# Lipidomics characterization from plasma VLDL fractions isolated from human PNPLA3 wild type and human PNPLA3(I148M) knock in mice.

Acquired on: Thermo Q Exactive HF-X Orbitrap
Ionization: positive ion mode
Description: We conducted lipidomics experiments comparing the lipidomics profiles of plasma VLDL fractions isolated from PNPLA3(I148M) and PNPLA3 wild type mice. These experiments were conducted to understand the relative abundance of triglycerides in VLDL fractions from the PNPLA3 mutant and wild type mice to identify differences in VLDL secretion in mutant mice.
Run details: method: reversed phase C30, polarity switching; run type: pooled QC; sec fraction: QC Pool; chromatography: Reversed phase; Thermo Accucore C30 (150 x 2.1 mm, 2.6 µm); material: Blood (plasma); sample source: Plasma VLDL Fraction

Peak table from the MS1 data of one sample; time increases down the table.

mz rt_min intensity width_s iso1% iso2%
215.175 22.66 1.7e5 19 - -
708.610 22.67 9.6e5 19 29 -
285.131 22.67 6.4e5 24 - -
406.329 22.67 3.0e5 19 - -
215.125 22.67 2.4e5 18 - -
272.155 22.67 1.9e5 19 - -
221.101 22.67 1.8e5 19 - -
408.309 22.69 9.5e5 20 - -
310.235 22.69 4.5e5 20 - -
299.110 22.69 2.2e5 22 - -
430.364 22.69 2.1e5 23 - -
680.579 22.69 2.0e5 18 - -
685.204 22.69 1.8e5 93 - -
1006.861 22.70 6.0e5 21 34 -
942.885 22.70 3.5e5 5 63 -
374.303 22.70 3.2e5 21 - -
337.104 22.72 2.8e5 22 - -
496.385 22.72 1.9e5 90 - -
920.864 22.73 3.3e5 10 76 -
1071.062 22.73 2.1e5 26 - -
311.045 22.75 1.0e6 430 - -
914.855 22.75 3.7e5 4 - -
371.102 22.75 1.8e5 10 - -
323.298 22.76 7.0e5 24 - -
304.249 22.76 5.9e5 201 - -
498.400 22.76 5.3e5 247 29 -
270.243 22.76 4.3e5 62 - -
231.094 22.76 3.6e5 159 - -
521.506 22.76 3.6e5 34 - -
600.469 22.76 1.9e5 69 - -
699.604 22.78 1.1e6 224 - -
436.357 22.78 9.9e5 15 - -
680.634 22.78 8.5e5 8 - -
248.045 22.78 3.3e5 190 - -
637.624 22.78 3.3e5 10 - -
262.050 22.78 2.7e5 26 - -
211.181 22.78 2.5e5 117 - -
329.245 22.78 2.3e5 12 - -
258.156 22.78 2.0e5 88 - -
222.171 22.78 1.9e5 13 - -
201.123 22.78 1.9e5 21 - -
287.273 22.79 1.1e6 6 16 -
916.870 22.79 1.0e6 9 66 30
259.242 22.79 9.9e5 6 - -
215.180 22.79 8.4e5 6 - -
247.242 22.79 7.4e5 6 - -
219.211 22.79 7.2e5 6 - -
273.258 22.79 6.9e5 5 - -
203.180 22.79 6.8e5 6 - -
226.180 22.79 6.7e5 220 - -
233.226 22.79 6.3e5 6 - -
282.279 22.79 6.2e5 24 - -
229.195 22.79 5.1e5 5 - -
201.164 22.79 5.0e5 5 - -
205.195 22.79 4.6e5 4 - -
265.091 22.79 4.0e5 218 - -
245.226 22.79 4.0e5 4 - -
227.212 22.79 3.6e5 73 - -
224.862 22.79 3.3e5 6 - -
313.289 22.79 3.2e5 6 - -
658.652 22.79 3.2e5 6 - -
332.149 22.79 2.9e5 9 - -
717.725 22.79 2.2e5 8 - -
730.654 22.79 2.0e5 5 - -
591.567 22.79 2.0e5 18 - -
271.176 22.79 2.0e5 146 - -
343.154 22.79 1.8e5 5 - -
298.249 22.79 1.8e5 6 - -
209.165 22.79 1.7e5 58 - -
746.715 22.80 7.8e5 6 53 -
386.378 22.80 7.7e5 7 38 -
244.191 22.80 6.9e5 242 - -
1019.952 22.80 5.8e5 5 82 -
217.195 22.80 5.4e5 5 - -
239.127 22.80 4.2e5 10 - -
278.269 22.80 3.8e5 12 - -
277.128 22.80 3.3e5 214 - -
384.347 22.80 2.9e5 18 - -
224.859 22.80 2.8e5 10 - -
285.257 22.80 2.6e5 3 - -
328.284 22.80 2.6e5 7 - -
364.305 22.80 2.4e5 12 - -
509.475 22.80 2.2e5 8 - -
212.139 22.80 2.1e5 55 - -
306.300 22.80 2.1e5 7 - -
453.325 22.80 2.0e5 11 - -
217.120 22.80 1.9e5 49 - -
207.149 22.80 1.9e5 171 - -
700.637 22.80 1.7e5 6 - -
702.652 22.82 8.1e5 24 - -
336.311 22.82 5.7e5 11 - -
392.288 22.82 4.7e5 10 - -
231.159 22.82 4.3e5 17 - -
684.613 22.82 3.9e5 11 - -
493.473 22.82 3.8e5 158 - -
723.512 22.82 3.7e5 7 48 -
354.337 22.82 3.5e5 12 - -
290.234 22.82 3.5e5 84 - -
209.154 22.82 3.0e5 60 - -
505.510 22.82 2.5e5 202 - -
